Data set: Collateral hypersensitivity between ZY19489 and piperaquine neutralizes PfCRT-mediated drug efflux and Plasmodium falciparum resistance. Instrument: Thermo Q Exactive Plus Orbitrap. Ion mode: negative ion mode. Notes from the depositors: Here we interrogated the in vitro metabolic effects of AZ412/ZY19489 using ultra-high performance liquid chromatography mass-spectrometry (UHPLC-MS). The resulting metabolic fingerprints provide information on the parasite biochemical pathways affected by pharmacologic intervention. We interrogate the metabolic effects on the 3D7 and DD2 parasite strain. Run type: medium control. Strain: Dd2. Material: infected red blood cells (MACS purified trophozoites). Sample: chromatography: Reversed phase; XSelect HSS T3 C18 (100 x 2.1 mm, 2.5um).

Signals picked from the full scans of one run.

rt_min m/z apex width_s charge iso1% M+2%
7.52 230.801 1.3e5 12 - - -
7.52 296.200 1.2e5 18 1 16 30
7.52 284.163 1.0e5 19 - - -
7.52 312.195 9.2e4 19 - - -
7.52 233.803 8.8e4 10 - - -
7.52 418.230 8.8e4 31 - - -
7.52 236.804 8.7e4 10 - - -
7.52 310.215 8.5e4 22 - - -
7.52 232.799 7.9e4 11 - - -
7.52 280.205 7.0e4 31 - - -
7.54 420.227 1.1e5 29 - - -
7.62 173.057 1.9e5 9 1 8 -
7.73 144.035 2.9e5 31 - - -
7.73 255.098 1.5e5 28 - - -
7.73 364.164 1.2e5 28 - - -
7.74 253.101 1.6e5 29 - - -
7.75 408.065 6.8e4 5 - - -
7.80 267.011 4.2e5 6 1 7 9
7.86 92.928 2.5e5 27 - - -
7.86 274.152 1.6e5 24 - - -
7.86 129.019 7.5e4 16 - - -
7.87 157.025 6.8e4 4 - - -
7.88 260.154 4.2e5 18 1 14 -
7.88 264.137 1.9e5 23 - - -
7.88 194.095 9.2e4 22 - - -
7.89 199.038 3.4e5 17 1 8 34
7.89 129.056 2.7e5 17 - - -
7.89 272.155 2.5e5 27 - - -
7.89 146.032 2.1e5 32 - - -
7.89 94.925 1.8e5 29 - - -
7.89 262.121 1.7e5 15 - - -
7.89 130.051 1.5e5 15 - - -
7.89 144.870 1.5e5 13 - - -
7.89 146.867 1.5e5 11 - - -
7.89 209.058 1.2e5 39 - - -
7.89 144.030 1.1e5 8 - - -
7.89 362.167 9.5e4 31 - - -
7.90 131.035 5.3e5 8 - - -
7.90 158.082 2.1e5 19 - - -
7.90 143.035 1.2e5 14 - - -
7.91 171.077 1.1e5 14 - - -
7.94 144.066 5.1e5 33 - - -
7.94 112.986 2.2e5 5 - - -
7.94 197.022 1.5e5 17 - - -
7.94 99.009 1.0e5 5 - - -
7.94 112.999 8.6e4 17 - - -
7.95 119.035 6.5e5 13 - - -
7.95 145.050 6.1e5 12 - - -
7.95 159.066 1.9e5 15 - - -
7.95 219.045 1.4e5 3 - - -
7.95 165.009 1.4e5 4 - - -
7.95 145.062 1.2e5 12 - - -
7.95 112.040 8.7e4 19 - - -
7.95 199.109 7.8e4 15 - - -
7.96 217.048 2.7e5 13 - - -
7.96 200.969 2.5e5 5 - - -
7.96 133.050 2.5e5 15 - - -
7.96 187.097 1.7e5 12 - - -
7.96 102.020 1.6e5 16 - - -
7.96 221.951 1.3e5 6 - - -
7.96 257.928 9.2e4 6 - - -
7.96 200.966 6.9e4 5 - - -
7.97 400.946 4.0e5 5 1 14 23
7.97 98.025 3.1e5 6 - - -
7.97 161.045 3.0e5 85 - - -
7.97 142.051 2.3e5 16 - - -
7.97 111.020 1.2e5 62 - - -
7.97 189.058 9.0e4 89 - - -
7.97 136.007 8.2e4 5 - - -
7.97 160.025 6.9e4 6 - - -
7.97 88.004 1.9e5 17 - - -
7.97 201.973 1.8e5 3 - - -
7.97 180.007 7.1e4 6 - - -
7.97 157.050 7.1e4 9 - - -
7.97 258.075 7.0e4 5 - - -
7.97 126.815 6.5e4 5 - - -
7.99 127.829 4.0e5 3 - - -
7.99 185.994 3.1e5 6 - - -
7.99 112.937 2.0e5 5 - - -
7.99 422.928 6.9e4 6 - - -
8.00 181.072 2.7e5 6 - - -
8.00 101.024 1.7e5 102 - - -
8.00 118.051 1.7e5 30 - - -
8.00 242.007 1.2e5 3 - - -
8.00 187.991 9.5e4 19 - - -
8.00 254.016 9.2e4 3 - - -
8.00 279.060 7.6e4 6 - - -
8.01 136.892 3.4e5 16 - - -
8.01 319.928 1.2e5 7 - - -
8.01 201.802 1.1e5 12 - - -
8.03 88.040 2.3e5 46 - - -
8.04 119.035 3.2e5 52 - - -
8.04 146.046 2.3e5 10 - - -
8.05 176.936 1.2e5 22 - - -
8.06 194.946 3.8e5 24 - - -
8.06 134.943 2.9e5 17 - - -
8.06 130.051 1.4e5 35 - - -
8.07 128.046 1.6e5 2 - - -
8.07 117.075 7.5e4 27 - - -
8.09 135.030 6.5e4 29 - - -
8.10 135.895 1.2e5 16 - - -
8.11 92.928 2.4e5 30 - - -
8.11 129.056 2.1e5 78 - - -
8.11 314.905 8.0e4 21 - - -
8.12 137.969 6.4e5 8 - - -
8.12 181.072 3.5e5 78 - - -
8.12 115.040 2.3e5 96 - - -
8.12 148.044 1.0e5 38 - - -
8.12 209.990 7.3e4 6 - - -
8.13 235.046 8.9e4 9 - - -
8.14 181.959 1.9e5 8 - - -
8.15 102.056 8.1e4 91 - - -
8.16 152.002 7.9e4 7 - - -
8.22 163.061 6.3e5 94 - - -
8.22 137.023 8.0e4 31 - - -
8.23 154.928 4.0e5 32 - - -
8.23 105.019 2.1e5 3 - - -
8.23 216.928 1.6e5 29 - - -
8.23 156.925 1.3e5 31 - - -
8.23 111.004 9.4e4 51 - - -
8.23 132.030 6.8e4 61 - - -
8.26 216.093 8.6e4 30 - - -
8.26 123.007 8.4e4 30 - - -
8.26 210.038 7.8e4 32 - - -
8.32 121.011 1.2e5 63 - - -
8.33 117.056 9.5e4 106 - - -
8.34 105.019 2.2e5 54 - - -
8.35 223.082 1.9e5 93 1 9 -
8.35 272.155 1.6e5 29 1 11 57
8.35 211.074 9.9e4 44 - - -
8.36 221.067 1.1e5 92 - - -
8.36 194.095 8.5e4 64 - - -
8.44 176.037 3.8e5 67 - - -
8.44 208.074 9.2e4 62 - - -
8.44 146.027 7.2e4 67 - - -
8.45 116.972 1.8e5 69 - - -
8.46 101.005 1.3e5 64 - - -
8.48 173.026 1.4e5 65 - - -
8.48 195.043 8.9e4 65 - - -
8.50 199.134 7.3e4 380 - - -
8.57 178.894 7.6e4 9 - - -
8.58 116.893 1.6e5 9 - - -
8.58 289.995 1.2e5 6 - - -
8.58 176.896 7.2e4 9 - - -
8.60 114.896 1.8e5 9 - - -
8.67 154.015 2.0e5 63 - - -
8.67 227.202 9.7e4 448 - - -
8.68 150.056 8.2e4 83 - - -
8.72 103.040 6.4e5 70 1 4 -
8.72 157.087 5.4e5 91 - - -
8.72 152.019 4.9e5 61 - - -
8.72 175.042 3.9e5 56 - - -
8.72 155.011 2.6e5 62 - - -
8.72 151.023 1.5e5 62 - - -
8.72 109.008 9.6e4 60 - - -
8.72 135.027 8.8e4 65 - - -
8.72 151.020 8.2e4 54 - - -
8.72 197.022 8.0e4 51 - - -
8.73 159.030 1.9e5 8 - - -
8.73 190.053 7.3e4 63 - - -
8.76 174.045 8.8e4 62 - - -
8.84 138.020 2.3e5 8 - - -
8.85 159.011 1.2e5 65 - - -
8.85 178.973 1.1e5 56 - - -
8.85 175.097 9.3e4 73 - - -
8.93 140.108 9.6e4 173 - - -
8.97 100.040 2.8e5 72 - - -
8.97 135.045 2.3e5 91 - - -
8.97 140.994 6.6e4 62 - - -
8.98 213.150 8.4e4 378 - - -
9.03 159.030 7.5e4 10 - - -
9.06 143.108 1.5e5 355 - - -
9.10 217.003 3.3e5 61 - - -
9.10 157.123 2.8e5 366 - - -
9.10 185.155 1.0e5 392 - - -
9.10 255.172 7.1e4 447 - - -
9.11 171.139 1.6e5 364 1 12 -
9.12 156.103 6.0e5 89 - - -
9.12 141.092 4.4e5 364 - - -
9.12 219.087 2.0e5 61 - - -
9.12 160.935 1.4e5 39 - - -
9.12 223.020 1.4e5 51 - - -
9.12 130.944 8.0e4 66 - - -
9.13 218.140 5.4e5 137 - - -
9.13 155.002 1.2e5 54 - - -
9.13 85.029 1.1e5 39 - - -
9.13 177.021 9.5e4 60 - - -
9.13 105.017 8.8e4 38 - - -
9.13 213.186 8.7e4 361 1 16 -
9.13 100.934 8.6e4 67 - - -
9.13 149.061 8.5e4 90 - - -
9.13 99.045 8.4e4 68 - - -
9.13 196.026 7.2e4 50 - - -
9.18 127.001 2.9e5 53 - - -
9.18 199.170 1.3e5 448 - - -
9.18 202.987 6.6e4 48 - - -
9.22 116.929 1.7e5 74 - - -
9.25 119.947 9.6e4 5 - - -
9.26 181.947 1.1e5 10 - - -
9.27 89.024 6.2e5 15 - - -
